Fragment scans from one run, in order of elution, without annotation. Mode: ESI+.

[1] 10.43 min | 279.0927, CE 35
pic 68.751 intensité 53
pic 83.165 intensité 49
pic 91.152 intensité 56
pic 103.914 intensité 50
pic 108.192 intensité 48
pic 132.840 intensité 47
pic 134.380 intensité 58
pic 141.925 intensité 45
pic 173.456 intensité 100
pic 173.465 intensité 84

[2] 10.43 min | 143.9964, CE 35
pic 84.959 intensité 67
pic 98.096 intensité 100
pic 116.971 intensité 99

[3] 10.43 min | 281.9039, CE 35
pic 59.563 intensité 10
pic 69.286 intensité 10
pic 81.219 intensité 11
pic 88.170 intensité 10
pic 90.976 intensité 22
pic 169.616 intensité 11
pic 173.462 intensité 100
pic 184.703 intensité 10
pic 200.139 intensité 11
pic 200.642 intensité 10

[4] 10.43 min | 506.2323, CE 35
pic 89.059 intensité 23
pic 114.066 intensité 6
pic 133.085 intensité 8
pic 237.243 intensité 8
pic 292.248 intensité 6
pic 311.903 intensité 8
pic 343.773 intensité 8
pic 462.800 intensité 8
pic 464.702 intensité 6
pic 506.232 intensité 100

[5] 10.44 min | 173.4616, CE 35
pic 50.054 intensité 78
pic 53.013 intensité 88
pic 57.914 intensité 78
pic 115.857 intensité 85
pic 116.020 intensité 100

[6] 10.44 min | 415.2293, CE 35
pic 68.929 intensité 39
pic 84.080 intensité 44
pic 129.102 intensité 100
pic 130.845 intensité 45
pic 139.987 intensité 38
pic 199.071 intensité 63
pic 252.877 intensité 51
pic 415.229 intensité 75

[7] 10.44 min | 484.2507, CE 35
pic 70.065 intensité 92
pic 82.007 intensité 45
pic 92.130 intensité 50
pic 169.097 intensité 63
pic 188.102 intensité 66
pic 226.118 intensité 100
pic 297.155 intensité 64
pic 402.963 intensité 63
pic 448.699 intensité 44
pic 484.250 intensité 98

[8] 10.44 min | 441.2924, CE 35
pic 67.902 intensité 9
pic 129.102 intensité 46
pic 274.827 intensité 11
pic 293.714 intensité 9
pic 441.292 intensité 100

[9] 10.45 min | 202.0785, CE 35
pic 61.070 intensité 3
pic 67.948 intensité 3
pic 68.054 intensité 3
pic 83.051 intensité 3
pic 118.860 intensité 4
pic 173.178 intensité 3
pic 202.077 intensité 100

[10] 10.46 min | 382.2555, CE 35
pic 70.065 intensité 32
pic 115.075 intensité 22
pic 129.102 intensité 22
pic 150.075 intensité 13
pic 185.103 intensité 14
pic 195.112 intensité 21
pic 225.841 intensité 14
pic 254.160 intensité 20
pic 313.364 intensité 14
pic 382.255 intensité 100

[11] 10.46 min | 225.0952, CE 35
pic 53.784 intensité 10
pic 63.343 intensité 12
pic 64.782 intensité 11
pic 67.230 intensité 11
pic 67.358 intensité 12
pic 133.773 intensité 11
pic 148.825 intensité 13
pic 173.464 intensité 28
pic 184.328 intensité 11
pic 225.095 intensité 100

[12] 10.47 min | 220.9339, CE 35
pic 90.976 intensité 100
pic 104.009 intensité 29
pic 135.155 intensité 30
pic 161.100 intensité 26

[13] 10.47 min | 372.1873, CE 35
pic 86.060 intensité 100
pic 155.189 intensité 60
pic 199.042 intensité 62
pic 307.192 intensité 53
pic 345.795 intensité 57
pic 353.264 intensité 63
pic 372.188 intensité 56

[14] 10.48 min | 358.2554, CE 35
pic 72.080 intensité 45
pic 114.102 intensité 20
pic 247.888 intensité 20
pic 358.255 intensité 100

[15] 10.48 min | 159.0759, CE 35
pic 55.042 intensité 25
pic 60.044 intensité 31
pic 69.086 intensité 30
pic 82.876 intensité 29
pic 83.060 intensité 60
pic 113.070 intensité 75
pic 156.154 intensité 29
pic 159.076 intensité 100

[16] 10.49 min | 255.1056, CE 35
pic 100.945 intensité 14
pic 106.888 intensité 13
pic 130.065 intensité 14
pic 148.838 intensité 14
pic 166.867 intensité 12
pic 225.095 intensité 21
pic 255.105 intensité 100

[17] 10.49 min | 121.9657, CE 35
pic 58.912 intensité 86
pic 93.057 intensité 79
pic 94.064 intensité 100

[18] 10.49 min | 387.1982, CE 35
pic 70.065 intensité 100
pic 70.088 intensité 44
pic 96.067 intensité 60
pic 98.099 intensité 48
pic 121.008 intensité 53
pic 127.086 intensité 59
pic 383.269 intensité 65

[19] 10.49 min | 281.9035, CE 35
pic 62.036 intensité 37
pic 75.048 intensité 34
pic 90.976 intensité 100
pic 173.969 intensité 43

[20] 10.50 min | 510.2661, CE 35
pic 70.065 intensité 74
pic 165.921 intensité 55
pic 219.748 intensité 55
pic 442.883 intensité 61
pic 510.265 intensité 100

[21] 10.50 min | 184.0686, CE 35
pic 58.065 intensité 69
pic 59.585 intensité 49
pic 147.345 intensité 53
pic 147.354 intensité 100
pic 147.363 intensité 98
pic 147.373 intensité 69
pic 147.381 intensité 46
pic 173.457 intensité 58
pic 173.465 intensité 94
pic 184.069 intensité 61

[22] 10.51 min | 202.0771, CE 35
pic 74.998 intensité 3
pic 81.107 intensité 4
pic 87.004 intensité 3
pic 96.070 intensité 3
pic 112.871 intensité 3
pic 156.066 intensité 4
pic 188.846 intensité 4
pic 202.077 intensité 100

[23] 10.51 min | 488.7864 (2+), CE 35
pic 147.336 intensité 51
pic 147.346 intensité 64
pic 147.356 intensité 71
pic 147.365 intensité 69
pic 169.132 intensité 84
pic 173.459 intensité 76
pic 279.845 intensité 44
pic 780.444 intensité 100
pic 781.433 intensité 47
pic 883.253 intensité 42

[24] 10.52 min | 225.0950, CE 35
pic 57.939 intensité 26
pic 128.855 intensité 22
pic 193.115 intensité 25
pic 225.094 intensité 100

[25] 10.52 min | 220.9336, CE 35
pic 76.090 intensité 21
pic 90.976 intensité 100
pic 100.955 intensité 23
pic 113.029 intensité 19
pic 125.066 intensité 21
pic 150.942 intensité 22

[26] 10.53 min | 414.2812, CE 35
pic 68.008 intensité 9
pic 70.065 intensité 28
pic 88.075 intensité 12
pic 122.909 intensité 9
pic 127.086 intensité 11
pic 169.107 intensité 30
pic 235.208 intensité 10
pic 271.152 intensité 14
pic 397.255 intensité 12
pic 414.282 intensité 100

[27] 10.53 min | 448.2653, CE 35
pic 70.065 intensité 35
pic 85.121 intensité 14
pic 121.864 intensité 13
pic 169.108 intensité 17
pic 197.103 intensité 21
pic 225.091 intensité 14
pic 327.697 intensité 14
pic 355.692 intensité 13
pic 375.821 intensité 14
pic 448.266 intensité 100

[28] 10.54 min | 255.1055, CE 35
pic 77.939 intensité 36
pic 91.881 intensité 37
pic 104.966 intensité 37
pic 138.167 intensité 45
pic 157.103 intensité 34
pic 255.105 intensité 100

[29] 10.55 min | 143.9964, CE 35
pic 84.959 intensité 87
pic 98.096 intensité 100
pic 99.044 intensité 73

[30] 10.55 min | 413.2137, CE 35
pic 70.065 intensité 89
pic 77.036 intensité 53
pic 86.060 intensité 65
pic 127.086 intensité 52
pic 243.145 intensité 73
pic 258.274 intensité 50
pic 396.187 intensité 75
pic 413.215 intensité 100

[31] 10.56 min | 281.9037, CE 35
pic 130.103 intensité 100
pic 260.162 intensité 68
pic 269.698 intensité 69

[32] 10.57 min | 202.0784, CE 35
pic 58.065 intensité 3
pic 61.012 intensité 3
pic 202.077 intensité 100

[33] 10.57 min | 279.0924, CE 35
pic 87.044 intensité 93
pic 103.857 intensité 84
pic 109.967 intensité 94
pic 160.076 intensité 100

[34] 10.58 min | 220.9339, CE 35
pic 55.078 intensité 26
pic 66.983 intensité 24
pic 73.004 intensité 27
pic 89.899 intensité 25
pic 90.976 intensité 100
pic 99.134 intensité 26
pic 126.883 intensité 29
pic 213.096 intensité 25

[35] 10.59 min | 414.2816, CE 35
pic 70.065 intensité 32
pic 169.107 intensité 25
pic 263.256 intensité 14
pic 271.153 intensité 29
pic 297.825 intensité 15
pic 414.282 intensité 100

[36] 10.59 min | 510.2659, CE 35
pic 70.065 intensité 30
pic 112.842 intensité 14
pic 127.086 intensité 44
pic 155.081 intensité 21
pic 186.123 intensité 16
pic 226.117 intensité 16
pic 311.075 intensité 15
pic 343.792 intensité 12
pic 352.218 intensité 12
pic 510.266 intensité 100

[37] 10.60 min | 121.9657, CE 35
pic 56.071 intensité 53
pic 66.060 intensité 45
pic 71.099 intensité 58
pic 80.049 intensité 55
pic 91.957 intensité 63
pic 93.057 intensité 100
pic 103.095 intensité 51

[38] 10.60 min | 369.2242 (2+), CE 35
pic 129.101 intensité 32
pic 173.454 intensité 38
pic 173.464 intensité 100
pic 264.221 intensité 22
pic 455.834 intensité 23
pic 471.666 intensité 24
pic 543.223 intensité 24
pic 581.352 intensité 22
pic 653.975 intensité 24
pic 708.429 intensité 24

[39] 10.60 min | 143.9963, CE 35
pic 61.941 intensité 72
pic 102.924 intensité 73
pic 116.971 intensité 100

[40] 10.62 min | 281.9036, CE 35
pic 87.032 intensité 40
pic 90.976 intensité 100
pic 116.990 intensité 37
pic 124.869 intensité 38
pic 125.125 intensité 40
pic 156.825 intensité 34
pic 206.929 intensité 36

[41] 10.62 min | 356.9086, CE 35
pic 70.065 intensité 93
pic 90.976 intensité 100
pic 101.070 intensité 55
pic 127.086 intensité 57
pic 191.019 intensité 35
pic 220.935 intensité 71
pic 264.863 intensité 33
pic 283.774 intensité 33
pic 294.690 intensité 32
pic 332.110 intensité 39

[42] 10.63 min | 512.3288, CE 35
pic 70.065 intensité 18
pic 89.059 intensité 15
pic 122.111 intensité 10
pic 204.262 intensité 11
pic 382.757 intensité 10
pic 512.328 intensité 100

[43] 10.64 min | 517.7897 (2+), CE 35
pic 147.342 intensité 48
pic 147.352 intensité 63
pic 147.360 intensité 70
pic 147.369 intensité 54
pic 169.132 intensité 52
pic 173.458 intensité 43
pic 283.943 intensité 44
pic 337.124 intensité 42
pic 517.791 intensité 42
pic 838.449 intensité 100

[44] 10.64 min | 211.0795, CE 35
pic 57.982 intensité 27
pic 144.995 intensité 27
pic 176.828 intensité 25
pic 211.079 intensité 100

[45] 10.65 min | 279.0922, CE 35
pic 95.939 intensité 90
pic 117.958 intensité 97
pic 141.957 intensité 91
pic 143.164 intensité 89
pic 176.982 intensité 100

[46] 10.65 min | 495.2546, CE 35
pic 70.065 intensité 46
pic 131.081 intensité 26
pic 308.807 intensité 45
pic 318.791 intensité 59
pic 336.801 intensité 47
pic 363.788 intensité 41
pic 426.798 intensité 23
pic 471.795 intensité 67
pic 489.804 intensité 27
pic 495.255 intensité 100

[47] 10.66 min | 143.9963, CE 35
pic 53.034 intensité 100
pic 72.081 intensité 96
pic 98.096 intensité 99
pic 109.127 intensité 79

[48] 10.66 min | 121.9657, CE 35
pic 74.989 intensité 53
pic 93.057 intensité 100
pic 94.064 intensité 59
pic 95.863 intensité 44
pic 103.975 intensité 47
pic 117.076 intensité 42

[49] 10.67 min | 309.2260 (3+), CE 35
pic 173.456 intensité 100
pic 173.465 intensité 71
pic 207.858 intensité 41
pic 257.875 intensité 37
pic 346.037 intensité 35
pic 604.778 intensité 38
pic 702.660 intensité 45
pic 728.082 intensité 55
pic 818.266 intensité 38
pic 863.392 intensité 40

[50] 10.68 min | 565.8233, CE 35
pic 89.059 intensité 68
pic 97.860 intensité 46
pic 111.059 intensité 55
pic 127.086 intensité 100
pic 133.085 intensité 55
pic 169.132 intensité 72
pic 256.933 intensité 58
pic 560.280 intensité 55
pic 565.822 intensité 93

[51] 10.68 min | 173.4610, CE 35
pic 55.361 intensité 20
pic 55.362 intensité 19
pic 59.784 intensité 22
pic 68.329 intensité 22
pic 68.706 intensité 20
pic 80.720 intensité 21
pic 87.241 intensité 19
pic 96.892 intensité 20
pic 143.335 intensité 20
pic 173.457 intensité 100

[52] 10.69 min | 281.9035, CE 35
pic 90.976 intensité 100
pic 125.147 intensité 37
pic 142.015 intensité 48
pic 215.176 intensité 41

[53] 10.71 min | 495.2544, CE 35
pic 70.065 intensité 29
pic 131.081 intensité 20
pic 155.081 intensité 18
pic 171.075 intensité 18
pic 228.133 intensité 34
pic 318.790 intensité 20
pic 363.788 intensité 26
pic 471.794 intensité 28
pic 487.487 intensité 14
pic 495.254 intensité 100

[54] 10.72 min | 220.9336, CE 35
pic 55.192 intensité 18
pic 57.169 intensité 19
pic 70.801 intensité 19
pic 90.976 intensité 100
pic 105.814 intensité 19
pic 108.832 intensité 23
pic 147.171 intensité 23
pic 154.665 intensité 19
pic 173.462 intensité 80
pic 187.308 intensité 18

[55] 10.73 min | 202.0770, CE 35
pic 58.065 intensité 4
pic 60.055 intensité 3
pic 70.065 intensité 12
pic 139.138 intensité 3
pic 202.077 intensité 100

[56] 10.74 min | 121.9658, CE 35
pic 57.894 intensité 50
pic 80.049 intensité 43
pic 84.073 intensité 42
pic 90.071 intensité 51
pic 94.065 intensité 100

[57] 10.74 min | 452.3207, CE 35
pic 70.065 intensité 100
pic 211.154 intensité 46
pic 233.012 intensité 46
pic 268.903 intensité 37
pic 282.935 intensité 41
pic 370.846 intensité 37
pic 430.391 intensité 38

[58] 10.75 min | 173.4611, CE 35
pic 51.875 intensité 42
pic 78.562 intensité 43
pic 94.192 intensité 45
pic 113.184 intensité 42
pic 133.719 intensité 46
pic 147.350 intensité 45
pic 147.359 intensité 89
pic 147.369 intensité 59
pic 147.378 intensité 62
pic 173.459 intensité 100

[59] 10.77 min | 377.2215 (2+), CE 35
pic 86.060 intensité 18
pic 150.849 intensité 13
pic 173.458 intensité 100
pic 173.467 intensité 22
pic 244.648 intensité 13
pic 289.916 intensité 14
pic 331.043 intensité 14
pic 492.007 intensité 17
pic 547.770 intensité 17
pic 655.307 intensité 14

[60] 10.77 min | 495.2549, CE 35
pic 126.970 intensité 25
pic 228.134 intensité 34
pic 318.791 intensité 44
pic 336.744 intensité 23
pic 336.801 intensité 25
pic 363.789 intensité 34
pic 406.054 intensité 24
pic 408.786 intensité 24
pic 471.793 intensité 41
pic 495.253 intensité 100

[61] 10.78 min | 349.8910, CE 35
pic 70.087 intensité 46
pic 71.085 intensité 60
pic 79.917 intensité 51
pic 90.976 intensité 100
pic 162.027 intensité 52
pic 261.219 intensité 57

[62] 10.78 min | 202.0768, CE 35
pic 52.540 intensité 4
pic 58.215 intensité 4
pic 74.771 intensité 3
pic 76.583 intensité 3
pic 83.441 intensité 3
pic 91.021 intensité 4
pic 173.461 intensité 19
pic 197.286 intensité 3
pic 202.077 intensité 100

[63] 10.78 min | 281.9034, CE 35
pic 56.995 intensité 62
pic 87.044 intensité 59
pic 90.976 intensité 100
pic 114.019 intensité 53
pic 119.033 intensité 58
pic 174.906 intensité 51
pic 271.248 intensité 54

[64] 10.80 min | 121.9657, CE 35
pic 63.908 intensité 67
pic 80.049 intensité 84
pic 93.057 intensité 100
pic 95.883 intensité 73
pic 96.882 intensité 95

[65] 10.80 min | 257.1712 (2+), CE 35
pic 70.065 intensité 100
pic 112.086 intensité 44
pic 147.337 intensité 34
pic 147.345 intensité 32
pic 147.355 intensité 47
pic 147.365 intensité 39
pic 147.374 intensité 44
pic 173.458 intensité 32
pic 173.465 intensité 30
pic 257.172 intensité 38

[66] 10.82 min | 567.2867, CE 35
pic 89.059 intensité 20
pic 127.086 intensité 30
pic 155.080 intensité 15
pic 189.117 intensité 10
pic 243.144 intensité 11
pic 268.129 intensité 10
pic 283.822 intensité 9
pic 438.038 intensité 12
pic 493.240 intensité 10
pic 567.287 intensité 100

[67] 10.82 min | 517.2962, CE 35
pic 70.065 intensité 100
pic 91.890 intensité 38
pic 91.978 intensité 36
pic 110.118 intensité 42
pic 127.086 intensité 50
pic 139.928 intensité 38
pic 207.144 intensité 33
pic 229.948 intensité 38
pic 387.695 intensité 47
pic 467.763 intensité 48

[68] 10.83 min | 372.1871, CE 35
pic 86.060 intensité 62
pic 89.059 intensité 44
pic 131.081 intensité 100
pic 133.086 intensité 46
pic 133.153 intensité 41
pic 143.081 intensité 52
pic 171.075 intensité 69
pic 242.112 intensité 42
pic 305.775 intensité 42
pic 326.181 intensité 42

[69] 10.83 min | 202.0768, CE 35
pic 72.080 intensité 11
pic 94.036 intensité 4
pic 114.102 intensité 11
pic 150.159 intensité 4
pic 202.077 intensité 100

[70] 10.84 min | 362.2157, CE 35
pic 70.065 intensité 100
pic 140.880 intensité 33
pic 157.926 intensité 33
pic 175.094 intensité 31
pic 187.060 intensité 29
pic 237.835 intensité 31
pic 272.966 intensité 28

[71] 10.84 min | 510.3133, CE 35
pic 70.065 intensité 23
pic 72.907 intensité 8
pic 99.919 intensité 9
pic 110.853 intensité 9
pic 142.154 intensité 8
pic 143.925 intensité 8
pic 214.824 intensité 8
pic 436.260 intensité 8
pic 441.864 intensité 8
pic 510.313 intensité 100

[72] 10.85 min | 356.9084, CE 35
pic 61.999 intensité 36
pic 70.065 intensité 58
pic 78.002 intensité 33
pic 90.976 intensité 100
pic 92.083 intensité 29
pic 124.102 intensité 30
pic 129.101 intensité 57
pic 169.096 intensité 33
pic 191.217 intensité 38
pic 220.934 intensité 76

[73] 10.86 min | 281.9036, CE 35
pic 85.043 intensité 37
pic 90.976 intensité 100
pic 127.858 intensité 36
pic 160.118 intensité 38
pic 233.113 intensité 37

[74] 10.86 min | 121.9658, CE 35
pic 62.018 intensité 78
pic 72.076 intensité 80
pic 84.940 intensité 78
pic 93.057 intensité 95
pic 94.065 intensité 100
pic 116.861 intensité 91

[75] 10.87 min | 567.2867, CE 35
pic 89.059 intensité 21
pic 112.854 intensité 13
pic 127.086 intensité 17
pic 133.086 intensité 12
pic 149.102 intensité 13
pic 361.706 intensité 12
pic 412.037 intensité 13
pic 493.239 intensité 14
pic 496.074 intensité 12
pic 567.287 intensité 100

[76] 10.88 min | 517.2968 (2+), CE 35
pic 155.081 intensité 27
pic 173.455 intensité 69
pic 173.465 intensité 100
pic 272.901 intensité 20
pic 384.080 intensité 21
pic 503.122 intensité 20
pic 517.295 intensité 35
pic 551.742 intensité 23
pic 783.149 intensité 21
pic 888.053 intensité 20

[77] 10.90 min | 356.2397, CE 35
pic 70.065 intensité 64
pic 80.043 intensité 37
pic 87.935 intensité 35
pic 90.976 intensité 60
pic 104.120 intensité 31
pic 128.063 intensité 31
pic 196.064 intensité 31
pic 204.869 intensité 35
pic 252.059 intensité 36
pic 356.240 intensité 100

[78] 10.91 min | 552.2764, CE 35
pic 89.059 intensité 34
pic 109.904 intensité 12
pic 133.085 intensité 14
pic 171.075 intensité 24
pic 245.187 intensité 12
pic 285.154 intensité 20
pic 382.208 intensité 25
pic 455.226 intensité 13
pic 492.340 intensité 11
pic 552.276 intensité 100

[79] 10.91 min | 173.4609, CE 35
pic 70.035 intensité 87
pic 91.030 intensité 89
pic 93.017 intensité 100
pic 130.859 intensité 98

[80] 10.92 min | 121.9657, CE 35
pic 93.057 intensité 100
pic 96.097 intensité 92
pic 113.050 intensité 92

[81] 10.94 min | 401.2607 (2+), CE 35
pic 89.059 intensité 62
pic 133.085 intensité 64
pic 147.347 intensité 61
pic 147.357 intensité 90
pic 147.376 intensité 55
pic 173.461 intensité 100
pic 193.881 intensité 52
pic 327.030 intensité 54
pic 401.261 intensité 92
pic 528.862 intensité 55

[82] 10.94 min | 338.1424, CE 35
pic 140.958 intensité 3
pic 156.817 intensité 3
pic 228.821 intensité 3
pic 278.955 intensité 3
pic 338.142 intensité 100

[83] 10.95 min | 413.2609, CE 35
pic 70.065 intensité 35
pic 83.991 intensité 17
pic 115.086 intensité 65
pic 129.102 intensité 25
pic 139.164 intensité 16
pic 285.154 intensité 53
pic 296.715 intensité 28
pic 308.142 intensité 20
pic 413.261 intensité 100

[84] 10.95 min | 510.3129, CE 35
pic 70.065 intensité 9
pic 127.086 intensité 5
pic 155.081 intensité 5
pic 169.107 intensité 7
pic 313.300 intensité 6
pic 334.900 intensité 5
pic 346.908 intensité 5
pic 365.355 intensité 5
pic 500.772 intensité 5
pic 510.313 intensité 100

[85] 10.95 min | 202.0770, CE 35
pic 70.945 intensité 3
pic 98.087 intensité 3
pic 202.077 intensité 100

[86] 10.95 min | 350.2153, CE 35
pic 67.101 intensité 12
pic 70.903 intensité 14
pic 90.976 intensité 42
pic 128.104 intensité 13
pic 340.327 intensité 14
pic 350.215 intensité 100

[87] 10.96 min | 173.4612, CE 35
pic 51.605 intensité 21
pic 55.831 intensité 23
pic 58.072 intensité 24
pic 63.162 intensité 28
pic 77.104 intensité 25
pic 80.412 intensité 22
pic 80.447 intensité 20
pic 88.830 intensité 25
pic 117.151 intensité 23
pic 173.464 intensité 100

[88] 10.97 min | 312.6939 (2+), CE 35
pic 84.080 intensité 75
pic 129.101 intensité 100
pic 155.080 intensité 33
pic 169.132 intensité 89
pic 173.461 intensité 95
pic 186.123 intensité 32
pic 348.118 intensité 29
pic 428.261 intensité 43
pic 431.472 intensité 31
pic 527.327 intensité 31

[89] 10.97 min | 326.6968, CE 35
pic 70.065 intensité 19
pic 97.978 intensité 4
pic 98.984 intensité 100
pic 111.880 intensité 4
pic 128.005 intensité 4
pic 169.165 intensité 4
pic 174.991 intensité 11
pic 195.768 intensité 4
pic 274.825 intensité 4
pic 283.837 intensité 4

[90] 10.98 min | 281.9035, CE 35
pic 59.236 intensité 36
pic 77.817 intensité 37
pic 90.976 intensité 56
pic 147.342 intensité 52
pic 147.352 intensité 85
pic 147.361 intensité 77
pic 147.371 intensité 50
pic 147.379 intensité 47
pic 173.461 intensité 100
pic 235.512 intensité 50

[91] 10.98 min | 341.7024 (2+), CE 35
pic 83.748 intensité 29
pic 91.550 intensité 30
pic 95.337 intensité 26
pic 111.850 intensité 26
pic 173.456 intensité 100
pic 173.465 intensité 90
pic 189.419 intensité 29
pic 381.257 intensité 33
pic 396.986 intensité 30
pic 422.528 intensité 35

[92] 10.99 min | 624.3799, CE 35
pic 89.059 intensité 31
pic 111.117 intensité 13
pic 252.238 intensité 14
pic 354.213 intensité 16
pic 624.380 intensité 100

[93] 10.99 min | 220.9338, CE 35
pic 83.875 intensité 16
pic 90.976 intensité 100
pic 97.006 intensité 18
pic 108.060 intensité 16
pic 125.122 intensité 16

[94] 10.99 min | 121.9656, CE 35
pic 93.057 intensité 100
pic 112.921 intensité 61
pic 114.893 intensité 60

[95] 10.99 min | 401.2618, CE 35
pic 89.059 intensité 100
pic 133.085 intensité 62
pic 165.970 intensité 57
pic 178.839 intensité 47
pic 187.023 intensité 51
pic 344.105 intensité 57
pic 346.265 intensité 49
pic 370.904 intensité 52

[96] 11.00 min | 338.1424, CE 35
pic 74.988 intensité 9
pic 76.072 intensité 9
pic 80.894 intensité 9
pic 85.067 intensité 8
pic 93.896 intensité 8
pic 93.952 intensité 9
pic 125.942 intensité 9
pic 187.134 intensité 10
pic 281.191 intensité 8
pic 338.142 intensité 100

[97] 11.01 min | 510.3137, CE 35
pic 70.065 intensité 15
pic 86.063 intensité 15
pic 109.061 intensité 12
pic 246.978 intensité 13
pic 343.784 intensité 13
pic 424.133 intensité 13
pic 461.487 intensité 12
pic 468.202 intensité 15
pic 493.284 intensité 15
pic 510.313 intensité 100

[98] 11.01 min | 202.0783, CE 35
pic 53.298 intensité 3
pic 59.544 intensité 3
pic 74.938 intensité 3
pic 81.531 intensité 3
pic 106.444 intensité 4
pic 112.634 intensité 4
pic 159.215 intensité 3
pic 173.462 intensité 8
pic 202.077 intensité 100

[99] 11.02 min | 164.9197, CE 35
pic 56.009 intensité 94
pic 112.135 intensité 92
pic 116.839 intensité 88
pic 164.920 intensité 100

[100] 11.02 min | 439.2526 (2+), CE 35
pic 141.102 intensité 52
pic 173.457 intensité 49
pic 173.464 intensité 98
pic 210.924 intensité 54
pic 244.200 intensité 58
pic 302.275 intensité 54
pic 325.934 intensité 52
pic 539.880 intensité 50
pic 766.811 intensité 55
pic 780.443 intensité 100

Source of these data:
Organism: Homo sapiens
Mass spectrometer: Obitrap ID-X Tribrid
Material: tibial bone
Time: 834 days post-mortem
Method: HILIC, positive ESI, metabolomics
Clinical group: deceased body donor
Decomposition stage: Skeletonised
Dataset: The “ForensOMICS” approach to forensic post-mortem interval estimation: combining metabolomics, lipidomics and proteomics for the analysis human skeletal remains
